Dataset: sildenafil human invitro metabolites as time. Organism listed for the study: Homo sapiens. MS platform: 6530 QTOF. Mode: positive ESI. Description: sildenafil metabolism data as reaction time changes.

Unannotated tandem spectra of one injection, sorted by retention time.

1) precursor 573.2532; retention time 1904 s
mz_array = [573.2521, 343.1349, 501.2320, 271.1123, 502.2250, 503.2411, 215.1097, 344.1308, 111.0419, 345.1520, 429.2057, 213.1460, 253.1198, 389.2813, 185.0694, 568.2134, 152.0652, 426.9306];
intensity_array = [100, 32, 11, 5, 4, 4, 3, 3, 2, 2, 2, 2, 2, 1, 1, 1, 1, 1];

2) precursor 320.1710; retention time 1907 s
mz_array = [100.0446, 202.9048, 186.9094, 196.2077, 220.9164, 188.9117, 116.8962, 155.1024, 125.0595, 100.0961, 190.0597, 144.9259, 101.0545, 100.9981, 160.9371, 165.8538, 241.0822, 110.9832];
intensity_array = [100, 28, 27, 26, 24, 20, 12, 11, 10, 9, 9, 6, 6, 5, 5, 4, 4, 4];

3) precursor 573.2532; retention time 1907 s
mz_array = [573.2555, 343.1367, 501.2324, 271.1220, 344.1433, 253.1028, 289.1154, 198.8883, 191.1090, 485.2197, 226.1074, 342.9107, 515.2445, 326.1176, 249.0848, 413.1736, 483.1357, 502.2434];
intensity_array = [100, 34, 20, 4, 3, 3, 3, 3, 3, 3, 3, 2, 2, 2, 2, 2, 2, 2];

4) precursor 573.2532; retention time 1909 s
mz_array = [573.2533, 343.1356, 501.2361, 502.2286, 344.1400, 271.1127, 485.1846, 253.1058, 529.2562, 359.0999, 265.1221, 360.7473, 413.1740, 341.1493, 343.3509, 344.2003, 514.1749];
intensity_array = [100, 30, 9, 7, 5, 4, 3, 2, 2, 2, 1, 1, 1, 1, 1, 1, 1];

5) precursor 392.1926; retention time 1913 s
mz_array = [100.0475, 111.0406, 218.8585, 275.8335, 303.2859, 353.1150, 134.0683, 256.1211, 215.1190, 209.9821, 123.8358, 345.1775, 144.8601, 142.9658];
intensity_array = [100, 32, 24, 20, 15, 14, 13, 12, 11, 7, 4, 4, 4, 3];

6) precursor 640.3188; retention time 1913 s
mz_array = [100.0483, 113.0584, 143.0721, 526.2592, 573.2429, 117.0523, 450.1837, 525.1960, 110.0747, 357.1514, 136.0600, 425.0641, 534.7837, 309.0809, 574.2542, 577.2432, 321.1419, 175.1122];
intensity_array = [100, 40, 38, 34, 31, 20, 19, 16, 15, 13, 12, 11, 10, 9, 9, 8, 8, 8];

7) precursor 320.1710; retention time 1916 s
mz_array = [100.0465, 202.9036, 158.0909, 113.0627, 130.8848, 125.0207, 149.8350, 154.9579, 100.1244, 101.9953, 125.0665, 105.0759, 159.9070, 170.0079, 100.0130, 118.9147, 295.3366, 206.9574];
intensity_array = [100, 31, 25, 14, 14, 14, 12, 11, 8, 8, 6, 6, 6, 4, 4, 4, 4, 3];

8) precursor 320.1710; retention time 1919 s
mz_array = [100.0458, 202.9080, 184.8989, 212.8407, 198.9270, 134.0833, 224.0760, 123.0404, 169.0999, 124.9441, 173.0540, 133.0635, 185.0954, 115.9559, 195.0513, 125.0637, 242.9955, 165.0490];
intensity_array = [100, 46, 28, 19, 18, 17, 16, 16, 16, 15, 14, 12, 11, 8, 7, 6, 5, 5];

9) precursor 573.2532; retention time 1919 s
mz_array = [573.2516, 343.1360, 501.2374, 325.1268, 502.2316, 323.0955, 271.1184, 485.2079, 355.8248, 457.2232, 344.1448, 290.1162, 501.8573, 179.0304, 451.2101, 253.8473, 345.1433, 326.1358];
intensity_array = [100, 35, 12, 6, 4, 3, 3, 3, 2, 2, 2, 2, 2, 2, 2, 2, 1, 1];

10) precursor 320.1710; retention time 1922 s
mz_array = [100.0477, 101.0451, 166.9615, 125.0634, 130.8874, 140.9596, 109.0284, 150.9953, 240.8285, 207.1202, 109.1016, 143.0362, 188.9256, 148.8384, 109.0701, 175.8621, 140.9110, 111.0490];
intensity_array = [100, 49, 46, 42, 30, 19, 16, 14, 13, 11, 10, 10, 9, 8, 7, 5, 5, 5];

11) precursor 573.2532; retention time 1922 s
mz_array = [573.2506, 343.1371, 501.2238, 502.2363, 344.1414, 256.1085, 199.1390, 271.1130, 399.1954, 131.0805, 485.1955, 371.0967, 143.0745, 271.7753, 503.2336, 429.2173, 253.1055, 183.0574];
intensity_array = [100, 22, 10, 6, 3, 3, 3, 2, 2, 2, 1, 1, 1, 1, 1, 1, 1, 1];

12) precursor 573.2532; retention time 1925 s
mz_array = [573.2544, 343.1363, 344.1396, 501.2326, 502.2321, 486.1853, 271.1148, 325.1208, 306.8671, 119.0158, 113.0455, 485.1958];
intensity_array = [100, 42, 12, 12, 7, 3, 3, 2, 2, 2, 2, 1];

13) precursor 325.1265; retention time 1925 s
mz_array = [133.0947, 140.9195, 254.1221, 159.0136, 126.0443, 202.9167, 140.9506, 123.0856, 157.0975, 131.0784, 145.0553, 115.0493, 262.8881, 280.1484, 144.9342, 211.0963, 123.0070, 115.0956];
intensity_array = [100, 43, 39, 32, 29, 27, 24, 23, 19, 18, 18, 16, 15, 14, 12, 11, 9, 9];

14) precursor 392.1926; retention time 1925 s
mz_array = [100.0451, 236.1128, 231.0026, 205.0187, 231.8574, 146.9562, 277.1346, 254.2061, 133.0609, 214.8696, 159.1129, 231.0421, 133.0919, 140.9935, 202.0210, 373.1974, 220.9207, 321.7092];
intensity_array = [100, 38, 37, 29, 22, 18, 18, 15, 13, 11, 10, 8, 7, 6, 6, 6, 6, 5];

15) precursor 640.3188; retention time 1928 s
mz_array = [100.0445, 611.2572, 265.1412, 163.0843, 120.0768, 101.0604, 260.8517, 206.0160, 563.3890, 573.2444, 304.7755, 143.0669, 203.0695, 588.0775, 456.0303, 555.2202, 189.0689, 562.6099];
intensity_array = [100, 28, 27, 21, 16, 14, 14, 13, 11, 11, 10, 10, 10, 9, 8, 7, 7, 7];

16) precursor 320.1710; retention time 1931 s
mz_array = [100.0457, 202.9124, 100.9903, 227.8818, 119.0176, 128.0563, 192.8704, 156.0009, 225.1226, 100.9164, 107.9166, 140.9162, 127.1637, 125.0565, 119.0847, 177.0607, 159.1121, 210.0758];
intensity_array = [100, 36, 20, 18, 17, 14, 14, 12, 8, 8, 8, 7, 7, 7, 6, 5, 4, 4];

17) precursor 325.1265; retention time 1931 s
mz_array = [202.9039, 248.1186, 140.9511, 173.0954, 176.8808, 250.9790, 160.9087, 212.1105, 135.1282, 113.9326, 141.9178, 173.1427, 294.0780, 157.9581, 142.8688, 301.7940, 159.9074, 212.8038];
intensity_array = [100, 59, 57, 52, 43, 23, 16, 15, 15, 12, 11, 9, 9, 8, 8, 7, 7, 7];

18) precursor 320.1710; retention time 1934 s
mz_array = [100.0486, 125.0555, 202.9010, 102.0457, 174.0871, 111.0130, 117.9015, 172.0837, 179.0832, 101.0444, 157.0991, 108.9680, 293.8341, 101.9574, 191.0312, 100.9316, 140.9162, 225.1111];
intensity_array = [100, 71, 47, 40, 32, 30, 26, 17, 16, 16, 15, 15, 14, 14, 12, 10, 9, 9];

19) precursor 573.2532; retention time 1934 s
mz_array = [573.2523, 343.1342, 501.2347, 271.1131, 502.2267, 344.1344, 325.1229, 239.0996, 413.7274, 110.0305, 394.7706, 256.9404, 307.0095, 289.1179, 254.1000, 413.1674, 165.0516, 486.1814];
intensity_array = [100, 36, 18, 13, 3, 3, 3, 3, 2, 2, 2, 2, 2, 2, 2, 2, 2, 2];

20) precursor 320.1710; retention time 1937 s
mz_array = [100.0447, 125.0575, 117.0645, 202.9016, 165.0469, 217.0483, 118.0851, 129.0707, 283.1109, 207.0838, 152.8795, 158.8588, 121.0613, 173.0953, 243.8747, 200.9240, 100.1109, 100.9305];
intensity_array = [100, 40, 30, 28, 24, 21, 13, 12, 10, 10, 8, 7, 7, 6, 6, 6, 5, 5];

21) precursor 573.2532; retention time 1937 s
mz_array = [573.2507, 343.1351, 501.2338, 344.1375, 271.1146, 325.1283, 517.1880, 170.0195, 128.0400, 502.2370, 200.0995, 233.0464, 241.0905, 165.0498, 281.0984, 161.0268, 503.2379, 111.0365];
intensity_array = [100, 23, 16, 3, 3, 2, 2, 2, 2, 2, 1, 1, 1, 1, 1, 1, 1, 1];

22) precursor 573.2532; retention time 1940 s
mz_array = [573.2546, 343.1363, 501.2299, 502.2336, 344.1435, 271.1139, 345.1499, 143.1038, 561.2800, 269.1571, 325.1283, 404.0143, 501.8886, 385.1570, 153.0544, 137.0925, 161.9947, 414.1848];
intensity_array = [100, 47, 20, 10, 9, 8, 3, 3, 3, 3, 2, 2, 2, 2, 2, 2, 1, 1];

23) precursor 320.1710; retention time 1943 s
mz_array = [125.0578, 220.9191, 100.0508, 140.0314, 110.9055, 241.0757, 171.0571, 116.0540, 291.6889, 100.9121, 220.9741, 187.0164, 129.9494, 140.9653, 293.8219, 163.8887, 228.8814, 116.0934];
intensity_array = [100, 75, 48, 29, 26, 24, 18, 17, 15, 13, 9, 8, 7, 7, 7, 6, 6, 6];

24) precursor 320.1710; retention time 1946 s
mz_array = [100.0484, 184.9835, 125.9076, 220.9276, 184.8911, 122.9729, 132.9652, 238.8095, 160.9057, 100.1269, 160.9522, 202.9077, 254.2824, 116.8670, 109.0319, 110.9733, 100.9351, 201.9287];
intensity_array = [100, 35, 19, 15, 13, 12, 9, 8, 8, 8, 7, 6, 6, 6, 6, 5, 5, 5];

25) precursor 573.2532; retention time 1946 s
mz_array = [573.2496, 343.1364, 501.2354, 344.1423, 369.1360, 502.2367, 245.0951, 113.0594, 184.0918, 485.2034, 346.8246, 512.3414, 530.2281, 460.2899, 254.1396, 343.6650, 465.2390, 344.3272];
intensity_array = [100, 20, 17, 5, 4, 4, 3, 3, 2, 2, 1, 1, 1, 1, 1, 1, 1, 1];

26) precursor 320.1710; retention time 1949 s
mz_array = [100.0491, 125.0608, 129.0114, 101.0496, 202.9105, 105.0699, 180.8936, 136.0607, 231.1734, 164.8267, 112.9664, 206.1018, 164.1122, 256.8258, 315.8835, 143.0885, 184.9022, 100.9606];
intensity_array = [100, 68, 57, 56, 46, 45, 44, 39, 33, 27, 26, 23, 17, 14, 14, 13, 13, 12];

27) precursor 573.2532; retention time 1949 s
mz_array = [573.2529, 343.1382, 501.2248, 123.0444, 271.1119, 344.1382, 139.0577, 502.2391, 169.0443, 281.1119, 503.2288, 304.0912, 289.1147, 430.2153, 109.0289, 186.1152, 167.0714, 249.0814];
intensity_array = [100, 25, 25, 5, 4, 4, 3, 3, 2, 2, 2, 2, 2, 2, 2, 2, 2, 2];

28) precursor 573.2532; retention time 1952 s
mz_array = [573.2547, 343.1346, 501.2315, 344.1455, 127.0377, 503.2287, 168.0776, 502.2286, 503.3109, 160.0752, 218.0786, 485.1935, 457.2255, 278.7433, 271.1111, 413.1659, 343.2627, 344.0073];
intensity_array = [100, 32, 17, 7, 5, 3, 3, 3, 2, 2, 2, 2, 2, 2, 2, 2, 1, 1];

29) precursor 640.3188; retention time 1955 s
mz_array = [100.0450, 246.0666, 211.1340, 573.2442, 301.1840, 254.1404, 305.0992, 326.1227, 461.1152, 343.1371, 147.0862, 303.0259, 585.2422, 363.3747, 379.1311, 113.0319, 361.1127, 227.0832];
intensity_array = [100, 27, 26, 26, 17, 14, 13, 11, 11, 11, 10, 9, 8, 7, 7, 6, 5, 5];

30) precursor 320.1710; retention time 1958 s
mz_array = [100.0452, 125.0618, 179.0766, 101.0470, 220.9246, 126.0661, 204.9203, 122.9459, 148.8768, 136.9360, 131.0801, 120.0443, 180.9133, 139.0543, 141.0954, 191.0689, 196.9694, 304.3175];
intensity_array = [100, 40, 23, 23, 22, 18, 12, 5, 5, 5, 4, 4, 4, 4, 4, 3, 3, 3];
